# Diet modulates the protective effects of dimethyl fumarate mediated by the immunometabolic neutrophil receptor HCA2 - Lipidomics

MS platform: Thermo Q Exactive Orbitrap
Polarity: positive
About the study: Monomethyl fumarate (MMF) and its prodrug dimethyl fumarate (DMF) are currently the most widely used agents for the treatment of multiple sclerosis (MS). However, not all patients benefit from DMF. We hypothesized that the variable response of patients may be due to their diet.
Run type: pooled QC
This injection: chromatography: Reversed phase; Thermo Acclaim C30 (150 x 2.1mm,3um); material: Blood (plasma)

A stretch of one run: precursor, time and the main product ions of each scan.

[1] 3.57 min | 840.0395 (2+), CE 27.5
#m/z	Relative intensity
121.2252	23
133.0863	385
134.0898	52
175.7178	32
177.1125	115
309.2796	999
310.2828	276
823.0036	57
1412.5388	63

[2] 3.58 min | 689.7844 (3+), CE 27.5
#m/z	Relative intensity
161.5916	49
177.1123	112
178.6606	51
193.4964	62
231.8666	66
309.2792	999
310.2833	278
346.7535	91
491.2958	88
617.0471	84
946.2603	90
977.3022	91
1126.8768	118
1257.0402	100
1411.5367	97

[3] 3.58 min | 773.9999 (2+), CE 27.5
#m/z	Relative intensity
111.0440	65
113.0597	45
133.0864	712
137.0593	62
155.0708	56
175.0970	52
177.1120	164
199.0977	43
202.4190	46
217.5972	41
227.2854	46
267.7379	45
281.2693	45
283.1744	67
287.1494	48
309.2798	999
310.2825	74
347.6276	44
557.8065	62
590.5772	53
639.5696	61
1088.5421	67

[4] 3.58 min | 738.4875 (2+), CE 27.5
#m/z	Relative intensity
111.0447	102
114.3835	48
130.6365	57
131.0703	84
133.0863	999
155.0708	59
177.1127	307
186.4646	62
221.1388	63
243.1238	57
309.2794	699
310.2829	82
415.2554	88
419.2333	74
585.0068	66
769.7198	62
830.0850	70
874.8456	57

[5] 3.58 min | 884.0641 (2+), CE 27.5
#m/z	Relative intensity
133.0861	369
165.4121	60
180.9263	59
217.3227	61
234.2567	65
254.8040	74
309.2795	999
429.9273	70
496.5062	88
828.8793	80
939.7566	80
953.1003	84
960.9974	77
1084.3406	92
1454.7543	91

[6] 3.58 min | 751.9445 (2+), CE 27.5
#m/z	Relative intensity
111.0446	128
128.7220	46
131.0703	98
133.0863	999
155.0707	80
177.1130	158
309.2793	731
377.3718	45
397.1630	51
405.9185	48
457.5527	61
681.9444	64
1228.8160	54
1410.3755	63

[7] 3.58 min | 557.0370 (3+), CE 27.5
#m/z	Relative intensity
119.9139	477
217.7434	631
347.7773	828
374.7180	814
597.5682	906
620.5622	999

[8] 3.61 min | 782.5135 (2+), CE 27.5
#m/z	Relative intensity
111.0438	32
113.0598	24
131.0702	33
133.0863	394
137.0598	26
155.0701	30
175.0967	23
177.1125	104
195.1226	22
221.1392	26
239.1501	36
243.1228	25
283.1754	31
287.1509	38
309.2795	999
310.2831	54
331.1754	45
375.2015	30
419.2299	24
1351.0662	28

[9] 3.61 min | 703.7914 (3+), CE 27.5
#m/z	Relative intensity
145.6919	100
152.3326	100
202.0237	98
207.1836	97
304.4970	121
309.2799	999
310.2838	268
815.7266	171
979.2112	167
1192.2229	167
1256.5302	166
1337.9788	200
1927.5165	228

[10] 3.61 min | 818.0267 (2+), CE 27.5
#m/z	Relative intensity
113.0595	40
131.0710	43
133.0863	343
174.4938	29
177.1124	113
239.1494	36
275.5199	33
309.2795	999
310.2837	72
337.0584	46
518.4334	43
980.7010	49
1120.6167	55

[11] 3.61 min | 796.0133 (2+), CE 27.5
#m/z	Relative intensity
113.0596	32
125.4986	26
131.0703	36
133.0863	371
137.0593	42
155.0706	35
177.1119	95
199.0971	36
233.8397	34
239.1505	41
309.2795	999
310.2843	60
347.4174	37
375.2013	40
406.2359	32
416.1231	35
468.0264	43
525.2080	34
696.5039	44
1100.7504	53
1110.9220	42
1281.3533	40

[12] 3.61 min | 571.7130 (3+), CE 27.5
#m/z	Relative intensity
125.0189	188
135.8637	238
141.6156	238
142.9633	261
146.6274	249
233.3232	263
239.7802	350
289.4119	369
512.2845	999
828.8522	437

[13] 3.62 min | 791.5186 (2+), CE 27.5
#m/z	Relative intensity
133.0860	327
161.8940	127
175.0377	120
214.9328	135
229.0854	150
260.0323	156
283.2644	999
287.4415	154
355.1246	170
384.8170	175
1581.3856	257

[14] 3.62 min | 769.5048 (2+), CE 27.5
#m/z	Relative intensity
127.7561	129
133.0863	198
225.6812	155
283.2644	999
514.9470	152
582.2537	151
598.6053	162
787.3436	169
1460.8906	168

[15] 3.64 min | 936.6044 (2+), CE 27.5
#m/z	Relative intensity
133.0864	282
153.0540	44
177.1122	55
179.4474	44
217.5177	45
291.7555	52
309.2791	999
309.3094	74
310.2829	66
437.5695	68
651.1061	65
743.1036	67

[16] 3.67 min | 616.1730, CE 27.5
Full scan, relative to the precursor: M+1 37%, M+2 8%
#m/z	Relative intensity
89.0601	67
91.9537	40
106.0162	23
212.7703	22
557.1649	227
616.1790	999

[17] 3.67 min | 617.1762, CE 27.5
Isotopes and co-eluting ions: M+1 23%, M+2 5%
#m/z	Relative intensity
69.9607	38
75.0435	36
91.9511	125
99.0434	39
102.9912	37
140.0029	54
205.7870	43
373.4526	45
558.1697	324
617.1820	999

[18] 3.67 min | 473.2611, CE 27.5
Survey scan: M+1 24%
#m/z	Relative intensity
52.9162	281
69.0357	347
91.0147	288
91.9510	999
94.0822	304
170.1884	401
368.9511	424
473.2658	505

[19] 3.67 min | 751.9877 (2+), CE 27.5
#m/z	Relative intensity
105.6892	40
107.9890	41
109.5479	36
109.7298	39
119.1587	44
128.1002	54
131.0708	54
133.0864	589
137.0596	68
143.3244	40
177.1131	140
202.1186	48
239.5452	44
287.1477	53
309.2452	72
309.2796	999
331.1761	56
446.6270	45
464.5095	50
613.7893	48
614.4436	55

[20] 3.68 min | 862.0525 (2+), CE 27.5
#m/z	Relative intensity
133.0858	421
143.9201	71
238.4128	112
269.1609	124
277.2768	102
309.2791	999
841.6741	134

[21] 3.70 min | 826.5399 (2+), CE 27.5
#m/z	Relative intensity
131.0702	31
133.0864	279
137.0599	22
155.0704	25
177.1129	78
239.1489	25
283.1753	28
309.2797	999
310.2834	44
327.2035	25
331.1766	23

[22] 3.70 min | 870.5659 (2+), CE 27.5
#m/z	Relative intensity
131.0700	25
133.0865	244
137.0599	24
155.0706	24
177.1125	70
195.1231	21
233.4625	20
239.1479	22
309.2797	999
310.2831	65
311.2956	31
319.1819	24
330.6837	24
350.1738	22
371.2372	22
419.2281	33
584.7174	27
621.5901	25

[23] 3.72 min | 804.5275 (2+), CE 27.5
#m/z	Relative intensity
111.0437	25
131.0702	21
133.0863	242
155.0707	25
177.1127	85
195.1235	24
221.1394	24
239.1505	21
309.2795	999
310.2829	43
331.1756	31

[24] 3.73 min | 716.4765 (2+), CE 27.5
#m/z	Relative intensity
111.0445	76
111.1389	55
133.0862	407
138.7692	49
166.3793	60
177.1129	112
186.7925	59
294.8740	69
309.2800	999
331.1762	91
452.0996	63
703.7559	67
769.4547	69
1229.4230	80
1354.6268	73
1368.7324	70

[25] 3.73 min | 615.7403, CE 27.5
#m/z	Relative intensity
55.0855	97
88.8793	116
91.9528	216
291.2870	122
298.9491	119
325.1146	121
329.6880	114
402.8013	113
557.1651	999

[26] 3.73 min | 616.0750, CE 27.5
#m/z	Relative intensity
54.0500	50
89.0603	93
91.9523	198
355.7928	64
373.9488	78
375.1000	64
472.9682	67
521.3599	86
557.1651	999
616.0757	105

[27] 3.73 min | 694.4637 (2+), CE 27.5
#m/z	Relative intensity
114.0417	110
118.0648	99
133.0863	360
177.1129	150
309.2800	999
349.7556	137
662.5568	125
1099.5673	130
1198.8073	124

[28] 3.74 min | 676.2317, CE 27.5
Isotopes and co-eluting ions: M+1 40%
#m/z	Relative intensity
78.0623	20
91.9520	88
169.9258	24
291.6979	30
410.3543	22
462.8292	23
557.1647	113
609.5506	30
616.0762	43
616.1790	999
616.2645	27

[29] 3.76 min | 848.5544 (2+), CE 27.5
#m/z	Relative intensity
123.7944	23
127.4324	23
133.0864	283
140.0443	23
177.1127	86
284.4000	34
289.3697	38
309.2796	999
310.2831	33
461.9697	36

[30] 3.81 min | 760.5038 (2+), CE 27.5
#m/z	Relative intensity
111.4512	55
123.6630	57
133.0863	339
141.4750	53
175.0967	55
177.1135	77
184.0740	421
239.1509	77
240.9541	60
309.2797	999
319.7631	60
361.1670	55
451.3622	58
705.9411	64
818.5422	62
1369.9314	75

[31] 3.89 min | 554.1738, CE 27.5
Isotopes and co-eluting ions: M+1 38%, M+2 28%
#m/z	Relative intensity
91.9514	999
175.0426	383
350.9997	377
436.2465	362

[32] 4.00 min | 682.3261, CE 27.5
#m/z	Relative intensity
50.0674	310
50.9763	295
80.9317	323
91.9522	999
104.1070	442
431.2454	432
465.6521	398
487.2834	639

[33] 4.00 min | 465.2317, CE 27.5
#m/z	Relative intensity
79.9232	150
91.9506	966
107.0021	136
126.0958	151
356.8856	199
446.7304	172
449.7615	216
465.2360	999

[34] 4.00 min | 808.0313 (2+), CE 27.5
#m/z	Relative intensity
126.6765	299
127.4527	258
139.1934	324
170.8658	367
184.0746	535
228.0722	457
241.3293	574
285.5921	405
351.0269	519
415.1176	452
487.2826	999
543.0279	512
546.3564	569
1170.6854	703

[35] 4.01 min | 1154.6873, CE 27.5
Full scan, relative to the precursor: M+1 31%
#m/z	Relative intensity
91.9480	109
91.9533	193
104.1073	999
146.9819	70
200.7716	57
487.2817	638
546.3548	548

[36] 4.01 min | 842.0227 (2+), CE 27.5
#m/z	Relative intensity
125.7972	441
136.1974	415
160.6122	517
179.6107	539
344.8915	704
619.0687	699
997.4838	999
1128.4374	951

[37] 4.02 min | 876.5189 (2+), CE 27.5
#m/z	Relative intensity
126.7961	349
172.6997	378
188.4237	526
190.3367	494
224.7304	583
257.1472	769
546.3664	673
816.3286	788
903.5980	739
1141.1757	999
1388.0385	805
1611.4504	825

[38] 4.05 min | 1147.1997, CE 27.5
#m/z	Relative intensity
91.9520	850
104.1073	999
184.0747	183
193.1347	130
258.8821	157
483.7743	149
487.2817	416
488.2827	164
546.3512	199
603.1182	167
647.0671	203
886.7940	151
1100.6936	164

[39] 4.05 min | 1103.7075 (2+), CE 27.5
#m/z	Relative intensity
341.3065	36
487.2812	937
487.3517	42
488.2875	148
492.5598	24
546.3552	999
547.3574	262
913.9299	31
988.5915	34
1014.0381	33
1069.7234	48
1070.7303	52
1147.5192	29
1199.2579	35
1379.4596	32
2051.0603	34

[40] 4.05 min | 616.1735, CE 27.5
#m/z	Relative intensity
79.9618	103
91.9510	455
104.1073	317
489.2854	187
557.1651	269
560.5341	150
616.1782	999

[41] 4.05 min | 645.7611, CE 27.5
#m/z	Relative intensity
91.9488	785
91.9534	999
102.9072	557
200.1566	641
273.0839	631
311.2971	690
548.1769	662

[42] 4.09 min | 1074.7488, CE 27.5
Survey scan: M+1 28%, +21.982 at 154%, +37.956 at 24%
#m/z	Relative intensity
91.9493	330
104.1072	825
120.9696	87
156.9344	81
184.0737	999
524.3649	154
525.3755	145
550.3853	127
551.3868	165
839.4520	103
879.8995	95

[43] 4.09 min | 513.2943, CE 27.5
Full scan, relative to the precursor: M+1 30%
#m/z	Relative intensity
79.0564	306
85.9472	291
91.9514	999
111.9105	311
304.1880	327
430.4666	363
513.2975	680

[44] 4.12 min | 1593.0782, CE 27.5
#m/z	Relative intensity
118.3059	268
122.4561	248
125.7175	302
193.3151	416
206.4816	396
227.4889	414
229.5401	391
305.4099	450
305.5222	448
487.2802	999
643.2250	652
1468.7720	738

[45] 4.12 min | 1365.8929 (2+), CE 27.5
#m/z	Relative intensity
251.0187	499
411.2367	599
487.2797	999
546.3557	894
700.6454	756
758.1627	698

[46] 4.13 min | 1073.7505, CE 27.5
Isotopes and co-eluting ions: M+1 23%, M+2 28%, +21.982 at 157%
#m/z	Relative intensity
91.9501	624
104.1071	999
184.0741	641
524.3716	345

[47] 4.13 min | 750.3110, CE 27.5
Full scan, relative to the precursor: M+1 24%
#m/z	Relative intensity
56.9275	147
91.9510	999
94.8665	186
104.1075	680
392.0583	201
487.2793	621
546.3548	462

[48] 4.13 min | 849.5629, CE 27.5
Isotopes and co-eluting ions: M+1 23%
#m/z	Relative intensity
89.0600	869
91.9538	880
133.0864	413
167.1038	351
173.8188	304
196.8381	317
277.1209	426
290.1507	266
311.2956	999
487.2797	409

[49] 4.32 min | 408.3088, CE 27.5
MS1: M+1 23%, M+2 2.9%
#m/z	Relative intensity
81.0189	776
87.9699	415
90.1010	399
91.9533	999
142.9307	487

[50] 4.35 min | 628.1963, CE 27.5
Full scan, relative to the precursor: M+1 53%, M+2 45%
#m/z	Relative intensity
59.0611	301
68.9885	334
91.9487	518
91.9539	999
104.1072	627
276.2490	439
281.6917	467
325.8098	424
366.4208	367
427.4007	393
501.2972	541
600.0262	403
610.7498	420

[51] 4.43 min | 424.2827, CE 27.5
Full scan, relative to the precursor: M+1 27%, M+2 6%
#m/z	Relative intensity
87.0690	313
91.9482	674
91.9541	999
140.1451	447
205.8125	354
290.2447	374

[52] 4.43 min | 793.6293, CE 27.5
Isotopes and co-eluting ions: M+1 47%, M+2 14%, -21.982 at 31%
#m/z	Relative intensity
81.0189	999
85.8995	385
91.9534	517
94.0265	472
97.0479	360
188.8062	464
221.1757	792
250.1781	799
320.0851	504
339.6884	434

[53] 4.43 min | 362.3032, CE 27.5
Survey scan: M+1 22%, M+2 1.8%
#m/z	Relative intensity
54.3897	31
56.4770	31
61.4861	42
61.4891	33
62.2148	38
72.0353	34
82.2875	34
82.9608	32
97.5800	46
98.2932	33
112.5942	43
161.6189	36
213.3694	34
362.3040	999

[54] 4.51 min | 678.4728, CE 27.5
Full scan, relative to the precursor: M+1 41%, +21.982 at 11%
#m/z	Relative intensity
64.0061	23
86.0971	32
91.9523	94
117.0516	28
184.0740	999
208.9543	31
394.2609	27
419.8761	28
570.7368	29

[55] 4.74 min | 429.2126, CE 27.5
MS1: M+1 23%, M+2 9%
#m/z	Relative intensity
91.9509	334
92.9452	97
131.8356	113
152.1085	124
178.9280	99
317.0872	655
429.2118	999

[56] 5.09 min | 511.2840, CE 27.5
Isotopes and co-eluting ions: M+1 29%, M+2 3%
#m/z	Relative intensity
59.0636	147
91.9491	420
128.1134	172
133.8271	174
142.9393	999
227.0986	202

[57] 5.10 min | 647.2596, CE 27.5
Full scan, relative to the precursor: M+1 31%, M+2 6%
#m/z	Relative intensity
86.9935	35
91.9509	121
142.9389	300
164.9211	999
232.9086	396
457.0280	38
553.2238	42
615.1675	46

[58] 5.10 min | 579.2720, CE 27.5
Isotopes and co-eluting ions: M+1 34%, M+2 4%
#m/z	Relative intensity
91.9490	322
91.9540	223
104.1080	153
142.9390	438
164.9209	999
203.8197	151
358.0122	151
509.8440	176

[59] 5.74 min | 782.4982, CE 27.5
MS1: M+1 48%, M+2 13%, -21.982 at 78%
#m/z	Relative intensity
86.0970	41
86.9443	50
91.9485	98
91.9544	105
177.9599	51
184.0740	390
309.2788	57
707.4380	58
782.4995	999

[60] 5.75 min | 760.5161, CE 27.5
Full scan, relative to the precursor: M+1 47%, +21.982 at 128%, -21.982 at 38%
#m/z	Relative intensity
89.0602	39
91.9526	92
148.0044	999
184.0737	215
395.2575	49
470.1653	27
484.2490	37
502.2612	239
520.2706	35
622.7955	27

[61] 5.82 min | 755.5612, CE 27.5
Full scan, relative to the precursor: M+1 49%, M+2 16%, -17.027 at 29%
#m/z	Relative intensity
53.5632	611
61.2829	666
76.7136	716
88.7163	774
91.9524	999
135.1865	730
140.8362	818
193.3581	880
315.5124	795
678.0829	964

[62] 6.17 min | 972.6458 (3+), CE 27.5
#m/z	Relative intensity
231.1545	89
260.9357	109
285.8118	126
309.2804	999
310.2844	250
397.0093	121
743.9550	128
1339.6012	178

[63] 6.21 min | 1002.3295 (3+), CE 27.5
#m/z	Relative intensity
231.3046	85
234.0148	87
309.2793	999
310.2829	195
499.8237	117
557.5698	114
642.7033	142
910.1210	164
986.2407	150
1277.7980	156
1558.0756	169
1663.8636	144
2091.3218	141
2294.2473	168
2849.2944	155
2927.1833	153
